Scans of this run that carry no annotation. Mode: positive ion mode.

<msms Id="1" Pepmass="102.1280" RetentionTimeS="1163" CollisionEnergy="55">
<moz>97.0079 102.1279 73.0654 78.9975 74.0970 60.9872 59.0499 74.0606 58.0659 60.0816 55.0550 74.0687 69.0342 57.0707 72.0814 60.0452 83.0861</moz>
<int>999 870 487 243 200 101 99 95 89 80 77 68 52 46 28 17 17</int>
</msms>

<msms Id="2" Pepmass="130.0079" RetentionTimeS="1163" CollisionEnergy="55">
<moz>88.1125 97.0081 89.1158 86.0968 71.9299</moz>
<int>999 30 11 11 11</int>
</msms>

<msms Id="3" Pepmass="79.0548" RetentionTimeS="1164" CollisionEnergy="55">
<moz>79.0548 53.0394 63.9985 77.0392 61.0114 51.0238 72.9377 55.0187 50.0159 54.0427 62.0193 56.9656</moz>
<int>999 337 140 45 44 35 27 14 11 10 8 7</int>
</msms>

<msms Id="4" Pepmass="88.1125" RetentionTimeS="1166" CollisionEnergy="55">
<moz>61.0292 88.1125 70.0658 72.0450 69.0706 57.0343</moz>
<int>999 92 30 25 25 16</int>
</msms>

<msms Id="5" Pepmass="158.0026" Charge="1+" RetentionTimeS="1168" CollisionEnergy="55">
<moz>97.0079 125.0024 78.9976 55.9352 106.9921 72.9377 128.9505 90.9479 120.0235 71.9301 60.9872 146.9611 95.0495 89.9402 107.9506 53.0394 135.9454 125.9606</moz>
<int>999 482 283 257 195 114 58 51 29 28 28 26 22 21 20 20 20 20</int>
</msms>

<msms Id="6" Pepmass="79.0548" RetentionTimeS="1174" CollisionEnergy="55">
<moz>79.0548 53.0394 63.9985 61.0114 77.0391 51.0238 72.9378 55.0187 50.0159 54.0428</moz>
<int>999 329 111 40 40 37 23 13 9 7</int>
</msms>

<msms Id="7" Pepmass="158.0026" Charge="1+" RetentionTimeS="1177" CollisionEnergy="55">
<moz>97.0079 125.0025 78.9976 55.9352 106.9921 72.9377 90.9483 128.9508 120.0238 60.9872 146.9612 71.9300 95.0496 107.9508 125.9611 53.0394 135.9455 89.9403</moz>
<int>999 464 285 217 173 103 41 39 36 32 29 27 25 25 20 20 17 17</int>
</msms>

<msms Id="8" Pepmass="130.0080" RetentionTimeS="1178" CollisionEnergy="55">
<moz>88.1125 86.0969 89.1158 97.0079</moz>
<int>999 33 27 13</int>
</msms>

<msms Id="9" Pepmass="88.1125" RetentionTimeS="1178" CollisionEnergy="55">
<moz>61.0292 88.1125 69.0706 70.0659 72.0451 71.0498 57.0344</moz>
<int>999 75 28 28 19 16 16</int>
</msms>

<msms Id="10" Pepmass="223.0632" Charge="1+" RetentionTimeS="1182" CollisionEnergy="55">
<moz>209.0110 91.0579 73.0473 210.0115 93.0702 207.0315 214.9859 169.0339 196.9748 62.9904 127.0350</moz>
<int>999 473 272 128 110 110 46 44 34 25 23</int>
</msms>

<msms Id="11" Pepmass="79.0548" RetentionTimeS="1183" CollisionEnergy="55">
<moz>79.0548 53.0394 63.9985 77.0391 61.0114 51.0238 72.9377 55.0187 50.0159 54.0428 62.0194</moz>
<int>999 339 125 47 35 33 22 13 11 10 7</int>
</msms>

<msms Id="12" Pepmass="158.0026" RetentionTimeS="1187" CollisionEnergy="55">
<moz>97.0079 125.0025 78.9976 55.9352 106.9921 72.9377 128.9507 90.9481 120.0237 146.9613 60.9872 95.0495 71.9300 89.9405 107.9507 125.9612 72.0453</moz>
<int>999 500 286 211 196 113 55 43 34 32 27 26 23 22 19 17 10</int>
</msms>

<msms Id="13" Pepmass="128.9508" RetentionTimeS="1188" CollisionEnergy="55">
<moz>88.1125 97.0079 55.9352 86.0969 128.9507 69.0705 53.0030 78.9976 55.0550</moz>
<int>999 60 56 35 18 14 11 11 10</int>
</msms>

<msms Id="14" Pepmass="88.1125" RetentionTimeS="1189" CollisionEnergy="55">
<moz>61.0292 88.1124 70.0657 69.0706 71.0498 57.0343 72.0451</moz>
<int>999 78 34 30 20 17 15</int>
</msms>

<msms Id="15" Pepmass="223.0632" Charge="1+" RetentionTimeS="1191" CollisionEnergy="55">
<moz>209.0111 91.0580 73.0473 93.0703 210.0122 169.0341 207.0322 196.9740 79.0550 61.0111 75.0260 111.0513 83.1038</moz>
<int>999 516 282 190 157 152 63 47 39 35 35 33 31</int>
</msms>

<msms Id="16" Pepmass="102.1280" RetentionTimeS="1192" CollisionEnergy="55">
<moz>97.0079 102.1280 73.0654 78.9976 74.0970 60.9872 74.0606 59.0499 60.0816 58.0659 74.0687 55.0551 69.0342 57.0707 72.0814 60.0452 83.0859 61.0292</moz>
<int>999 865 441 248 199 112 96 88 83 79 66 55 55 44 36 21 20 19</int>
</msms>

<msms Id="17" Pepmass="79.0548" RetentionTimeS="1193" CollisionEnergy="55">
<moz>79.0548 53.0394 63.9985 77.0391 51.0238 61.0114 72.9378 55.0187 62.0192 54.0428 50.0160 56.9656</moz>
<int>999 334 143 41 40 38 20 15 11 10 9 8</int>
</msms>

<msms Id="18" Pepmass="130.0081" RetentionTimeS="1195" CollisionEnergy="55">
<moz>88.1125 86.0967 97.0079 89.1160</moz>
<int>999 31 26 26</int>
</msms>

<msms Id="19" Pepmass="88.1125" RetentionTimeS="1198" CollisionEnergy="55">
<moz>61.0292 88.1125 69.0705 70.0658 72.0450 71.0498 57.0344</moz>
<int>999 88 30 29 24 23 18</int>
</msms>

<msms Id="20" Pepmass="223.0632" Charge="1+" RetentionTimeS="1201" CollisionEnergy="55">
<moz>209.0111 91.0579 73.0474 210.0120 59.9246 55.9635</moz>
<int>999 477 351 118 52 42</int>
</msms>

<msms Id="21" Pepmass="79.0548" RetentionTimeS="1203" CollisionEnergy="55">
<moz>79.0548 53.0394 63.9985 51.0238 77.0392 61.0115 74.9382 57.9356 50.0159 55.0187</moz>
<int>999 343 93 53 50 26 21 15 7 6</int>
</msms>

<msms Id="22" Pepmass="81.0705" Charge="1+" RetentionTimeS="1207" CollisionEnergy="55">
<moz>81.0704 79.0548 53.0394 65.0393 66.0471 53.0030 55.0551 54.0428</moz>
<int>999 757 172 33 29 28 23 13</int>
</msms>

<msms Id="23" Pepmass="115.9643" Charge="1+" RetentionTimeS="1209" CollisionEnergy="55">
<moz>93.0370 75.0266 55.0550 97.0078 81.0007 74.9381 59.0499 92.9484 62.9904 57.9356 96.9954 70.0658 94.0358 88.0760 111.0473 73.9304 75.9257 72.0450</moz>
<int>999 235 117 100 83 79 55 48 47 46 40 38 28 26 22 21 19 16</int>
</msms>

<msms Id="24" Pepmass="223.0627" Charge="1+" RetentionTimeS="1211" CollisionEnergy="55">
<moz>95.1846 75.6274 168.9439 126.7567 168.5409 95.1782</moz>
<int>999 924 874 804 788 786</int>
</msms>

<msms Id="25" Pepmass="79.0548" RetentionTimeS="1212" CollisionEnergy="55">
<moz>79.0548 53.0394 63.9985 51.0238 77.0391 55.0186 61.0114 50.0160 54.0429 74.9381 57.9356</moz>
<int>999 319 48 43 39 16 13 12 11 7 6</int>
</msms>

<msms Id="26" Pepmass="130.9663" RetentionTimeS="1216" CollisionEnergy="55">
<moz>88.1125 71.9300 89.1157 125.9609 97.0079 72.9377 107.9505 89.9402 86.0968 53.0030 90.9480</moz>
<int>999 101 97 55 54 46 45 39 37 17 15</int>
</msms>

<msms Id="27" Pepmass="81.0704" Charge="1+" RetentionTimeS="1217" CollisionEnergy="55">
<moz>81.0704 79.0548 53.0394 53.0031 65.0393 66.0471 55.0551 54.0426</moz>
<int>999 652 145 36 28 22 15 15</int>
</msms>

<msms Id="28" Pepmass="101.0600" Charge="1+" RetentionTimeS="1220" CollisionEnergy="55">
<moz>73.0653 59.0499 74.7276 77.7868 59.3046 73.7781 69.5186</moz>
<int>999 197 111 110 107 106 106</int>
</msms>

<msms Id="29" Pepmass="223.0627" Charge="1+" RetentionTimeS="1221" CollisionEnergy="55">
<moz>65.2628 97.9754 177.2061 64.3121 55.8121 63.1426 52.7906 51.6898</moz>
<int>999 996 976 965 952 886 819 763</int>
</msms>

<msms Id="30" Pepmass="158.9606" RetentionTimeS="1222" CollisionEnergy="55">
<moz>83.7376 133.4634 112.6537 115.6950 67.8602 66.7373 70.1465 61.1508 55.3628</moz>
<int>999 974 930 929 903 890 846 825 796</int>
</msms>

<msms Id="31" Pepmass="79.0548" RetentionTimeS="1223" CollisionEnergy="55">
<moz>79.0548 53.0394 51.0238 77.0392 63.9985 61.0115 55.0186 50.0159 54.0427</moz>
<int>999 306 40 40 39 15 6 6 5</int>
</msms>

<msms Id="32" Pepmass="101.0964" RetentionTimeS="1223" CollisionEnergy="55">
<moz>97.8932 54.2591 82.3573 63.5492 74.2286 57.2233</moz>
<int>999 859 721 678 659 621</int>
</msms>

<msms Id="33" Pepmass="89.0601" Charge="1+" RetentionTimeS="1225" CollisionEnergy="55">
<moz>83.0169 57.9764 68.1540 70.1802 59.1610</moz>
<int>999 983 960 922 835</int>
</msms>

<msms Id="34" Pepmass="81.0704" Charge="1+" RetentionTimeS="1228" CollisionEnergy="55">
<moz>81.0704 79.0548 53.0394 53.0030 65.0393 66.0471 55.0550 54.0428</moz>
<int>999 646 126 45 32 27 15 13</int>
</msms>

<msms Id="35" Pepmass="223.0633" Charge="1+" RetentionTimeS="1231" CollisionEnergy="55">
<moz>209.0112 91.0579 73.0474 169.0342 210.0113 214.9855 196.9748 207.0309 151.0238 93.0702 62.9904 61.0112 191.0008 75.0269 93.0371 171.0132 142.1514 178.9713</moz>
<int>999 382 285 136 99 69 64 40 25 23 23 21 18 16 16 15 12 12</int>
</msms>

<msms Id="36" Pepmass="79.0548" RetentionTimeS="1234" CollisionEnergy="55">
<moz>79.0548 53.0394 63.9985 77.0391 51.0238 55.0187 61.0114 50.0159 54.0428</moz>
<int>999 297 54 36 30 16 15 12 9</int>
</msms>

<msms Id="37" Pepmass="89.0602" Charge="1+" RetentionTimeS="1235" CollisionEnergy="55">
<moz>63.5162 80.6716</moz>
<int>999 925</int>
</msms>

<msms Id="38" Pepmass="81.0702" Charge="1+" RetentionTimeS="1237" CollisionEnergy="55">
<moz>81.0704 79.0548 53.0394 53.0030 65.0393 66.0471 55.0550 54.0427 55.0187</moz>
<int>999 624 130 46 30 24 16 12 6</int>
</msms>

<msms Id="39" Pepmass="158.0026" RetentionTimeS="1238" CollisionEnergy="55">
<moz>97.0080 125.0026 55.9352 146.9611 106.9922 128.9506 72.9378 90.9480 125.9611 153.9554 148.0176 107.9505 71.9301 88.9687 135.9452 108.9587 131.9738 132.9981</moz>
<int>999 802 776 254 252 213 169 149 80 76 49 47 43 41 40 39 30 30</int>
</msms>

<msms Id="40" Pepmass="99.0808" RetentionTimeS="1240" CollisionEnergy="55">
<moz>81.0705 99.0807 79.0548 55.0550 65.0304</moz>
<int>999 266 105 91 60</int>
</msms>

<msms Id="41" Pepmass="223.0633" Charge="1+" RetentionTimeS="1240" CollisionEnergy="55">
<moz>209.0112 91.0578 73.0474 169.0345 214.9850 210.0108 93.0703 207.0320 155.9745 132.9582 151.0239 196.9752 55.9352 191.0006 96.9379 114.9481 114.0733 171.0136</moz>
<int>999 897 431 192 164 157 108 85 64 64 60 60 58 51 48 47 46 30</int>
</msms>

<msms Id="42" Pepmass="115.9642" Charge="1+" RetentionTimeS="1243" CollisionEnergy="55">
<moz>93.0370 97.0079 75.0267 55.0551 59.0499 74.9381 81.0008 92.9485 57.9356 107.0525 94.0360 88.0761 111.0473 62.9904 73.9303 78.9976 70.0658 110.9588</moz>
<int>999 259 173 114 57 50 47 42 37 32 31 31 30 27 26 24 23 22</int>
</msms>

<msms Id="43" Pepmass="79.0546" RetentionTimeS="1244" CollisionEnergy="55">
<moz>79.0548 53.0394 63.9985 77.0392 51.0238 61.0115 55.0187 50.0159 54.0428 57.9357</moz>
<int>999 298 55 38 27 15 14 12 9 5</int>
</msms>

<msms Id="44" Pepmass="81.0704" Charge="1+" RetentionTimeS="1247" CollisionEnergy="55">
<moz>67.1540 53.6797 69.9411 75.2446 76.9232</moz>
<int>999 903 815 809 762</int>
</msms>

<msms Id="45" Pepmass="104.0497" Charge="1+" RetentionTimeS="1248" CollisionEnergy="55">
<moz>51.3051 57.5926</moz>
<int>999 886</int>
</msms>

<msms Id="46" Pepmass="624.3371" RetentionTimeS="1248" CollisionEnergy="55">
<moz>511.7506 258.2986 422.4419 120.9059 265.1264 206.8728</moz>
<int>999 998 990 963 903 889</int>
</msms>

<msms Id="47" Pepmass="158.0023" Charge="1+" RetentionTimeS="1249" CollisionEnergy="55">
<moz>133.2849 79.7830 129.7702 54.0345</moz>
<int>999 784 760 665</int>
</msms>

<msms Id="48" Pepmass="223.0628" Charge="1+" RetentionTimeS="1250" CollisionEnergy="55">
<moz>193.9710 189.7021 77.7671 83.5389 53.1908</moz>
<int>999 895 855 808 772</int>
</msms>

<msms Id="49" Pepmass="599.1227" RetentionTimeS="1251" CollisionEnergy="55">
<moz>541.0956 111.0182 466.9561 529.5725 327.1531 160.0603</moz>
<int>999 970 932 930 870 774</int>
</msms>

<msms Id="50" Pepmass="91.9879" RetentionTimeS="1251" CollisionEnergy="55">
<moz>53.0394 89.0024 65.0393 59.9310 77.0392 51.0238 90.0011 63.0084 74.0483 57.9356 61.9287 81.0340 63.0335</moz>
<int>999 335 325 250 107 76 70 67 67 37 33 32 29</int>
</msms>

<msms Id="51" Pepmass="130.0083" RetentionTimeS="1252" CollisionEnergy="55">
<moz>114.6623 55.0182 60.3385</moz>
<int>999 953 939</int>
</msms>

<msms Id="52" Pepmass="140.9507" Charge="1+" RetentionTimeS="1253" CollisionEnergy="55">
<moz>73.3697 92.8966 138.5966 112.2409 75.8954 110.8267 58.1277</moz>
<int>999 958 910 907 904 891 793</int>
</msms>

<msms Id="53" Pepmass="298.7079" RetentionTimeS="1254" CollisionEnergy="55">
<moz>179.7560 139.5841 59.8190 90.8537 212.5736 243.6701 62.9551 65.2839</moz>
<int>999 940 884 831 820 816 672 641</int>
</msms>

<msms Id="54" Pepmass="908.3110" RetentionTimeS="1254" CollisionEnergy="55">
<moz>733.3838 223.2180 569.5984 107.9808 68.0042 241.8829</moz>
<int>999 955 923 890 844 797</int>
</msms>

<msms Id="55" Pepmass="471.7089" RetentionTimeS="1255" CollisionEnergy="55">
<moz>64.7779 227.1758 108.3448 194.5753 101.2861 188.2090 174.0280</moz>
<int>999 975 973 947 936 933 897</int>
</msms>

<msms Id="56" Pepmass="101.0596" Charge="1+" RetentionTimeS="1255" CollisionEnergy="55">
<moz>93.5497 71.6147 79.2487 74.5048 89.6638 58.0136 82.2016 51.2927</moz>
<int>999 928 910 893 886 860 837 806</int>
</msms>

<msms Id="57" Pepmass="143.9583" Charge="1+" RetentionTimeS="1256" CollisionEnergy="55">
<moz>114.3107 78.2854 92.3478 51.7354 82.6721 105.9847 130.4729 88.6222 50.9746 83.0587</moz>
<int>999 972 849 832 829 815 795 778 771 744</int>
</msms>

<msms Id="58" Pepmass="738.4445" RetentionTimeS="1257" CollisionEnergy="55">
<moz>486.0283 251.7471 183.1273 105.9441</moz>
<int>999 909 868 818</int>
</msms>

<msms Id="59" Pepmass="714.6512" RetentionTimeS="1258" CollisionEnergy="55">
<moz>653.7000 255.2573 124.7030 180.3894 94.1820 66.0343 52.7034</moz>
<int>999 989 892 885 829 747 690</int>
</msms>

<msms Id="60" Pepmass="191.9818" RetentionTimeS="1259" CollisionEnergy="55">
<moz>181.4789 187.6622 102.7379 178.7310 51.6455</moz>
<int>999 990 965 964 889</int>
</msms>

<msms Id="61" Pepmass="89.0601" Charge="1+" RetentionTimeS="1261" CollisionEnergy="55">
<moz>50.9418 80.7692 60.2577 56.7230 82.4701</moz>
<int>999 936 918 896 874</int>
</msms>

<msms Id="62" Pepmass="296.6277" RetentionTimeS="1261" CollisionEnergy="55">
<moz>155.1902 232.2943 89.9848 65.8850 144.0890 98.9077 51.0498</moz>
<int>999 977 930 869 850 842 743</int>
</msms>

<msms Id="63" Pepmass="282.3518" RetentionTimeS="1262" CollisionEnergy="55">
<moz>91.0578 267.9990 268.9982 73.0474 93.0546 226.0429 92.0563 114.0735 92.0614 266.9973 225.0432 227.0399 228.0223 224.0268 79.0216 81.0008 223.0268 227.0204</moz>
<int>999 907 590 136 133 126 121 113 88 77 74 73 71 66 60 46 44 43</int>
</msms>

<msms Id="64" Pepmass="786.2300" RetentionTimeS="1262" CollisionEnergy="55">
<moz>438.2476 281.4787 290.2314 99.6104 77.3274 121.5365 134.5683 66.5967 61.0732</moz>
<int>999 799 779 759 736 734 723 720 658</int>
</msms>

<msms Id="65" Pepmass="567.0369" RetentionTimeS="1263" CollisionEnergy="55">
<moz>504.2822 454.0964 285.3553 412.3297 114.0721 56.8972 73.8874</moz>
<int>999 989 877 818 766 754 692</int>
</msms>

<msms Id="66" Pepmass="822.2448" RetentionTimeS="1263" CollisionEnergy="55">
<moz>547.0820 620.1453 383.3968 178.9827 383.3400</moz>
<int>999 993 916 831 811</int>
</msms>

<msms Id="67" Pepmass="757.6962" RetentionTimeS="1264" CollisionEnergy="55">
<moz>358.8453 86.0182 162.8647 70.9334</moz>
<int>999 853 751 660</int>
</msms>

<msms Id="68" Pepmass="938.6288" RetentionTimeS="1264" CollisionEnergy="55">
<moz>760.6682 144.0919 457.0375 440.1638 241.9483 582.1035</moz>
<int>999 909 832 831 803 781</int>
</msms>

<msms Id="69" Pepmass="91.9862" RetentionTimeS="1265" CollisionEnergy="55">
<moz>86.3453 88.4877 80.9472 80.1832 50.1441</moz>
<int>999 877 858 848 802</int>
</msms>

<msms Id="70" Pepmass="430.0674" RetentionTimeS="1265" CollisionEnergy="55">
<moz>295.2809 293.2640 147.1550 64.0466 265.8312 110.0885</moz>
<int>999 995 937 919 913 874</int>
</msms>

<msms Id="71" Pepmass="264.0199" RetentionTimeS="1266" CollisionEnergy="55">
<moz>78.7578 220.9413 137.7600 145.7571 108.2677 159.8038 260.4901 185.6612</moz>
<int>999 966 951 917 901 871 868 797</int>
</msms>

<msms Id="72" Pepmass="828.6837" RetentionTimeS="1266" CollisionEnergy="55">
<moz>240.2403 620.0303 84.9135 199.1528 424.3885 171.8637 73.9859 87.8656</moz>
<int>999 939 824 804 793 779 709 687</int>
</msms>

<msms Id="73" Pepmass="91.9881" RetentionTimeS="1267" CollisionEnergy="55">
<moz>89.0024 59.9310 53.0394 65.0393 57.9356 90.0010 61.9285 77.0391 76.9335 88.0047 81.0340 60.9314 63.0084 51.0238 75.0266 86.9417 56.9656 55.0425</moz>
<int>999 691 497 226 213 169 123 92 77 74 47 42 41 39 38 37 36 35</int>
</msms>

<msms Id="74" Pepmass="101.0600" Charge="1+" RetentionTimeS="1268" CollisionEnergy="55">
<moz>87.1790 85.3197 96.7122 50.4417 64.5271 51.1490 50.4709 74.2508 54.7092</moz>
<int>999 833 811 778 776 766 761 723 716</int>
</msms>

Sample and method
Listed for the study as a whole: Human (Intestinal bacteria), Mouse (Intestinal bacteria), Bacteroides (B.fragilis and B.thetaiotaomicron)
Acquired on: Thermo Q-Exactive HF
Treatment: 13C-labelled inulin tracer
Method: Fmoc-derivatization-LC-HRMS
Time: 24 h
Material: microbial cells
Sample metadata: sample source: mouse feces
Dataset: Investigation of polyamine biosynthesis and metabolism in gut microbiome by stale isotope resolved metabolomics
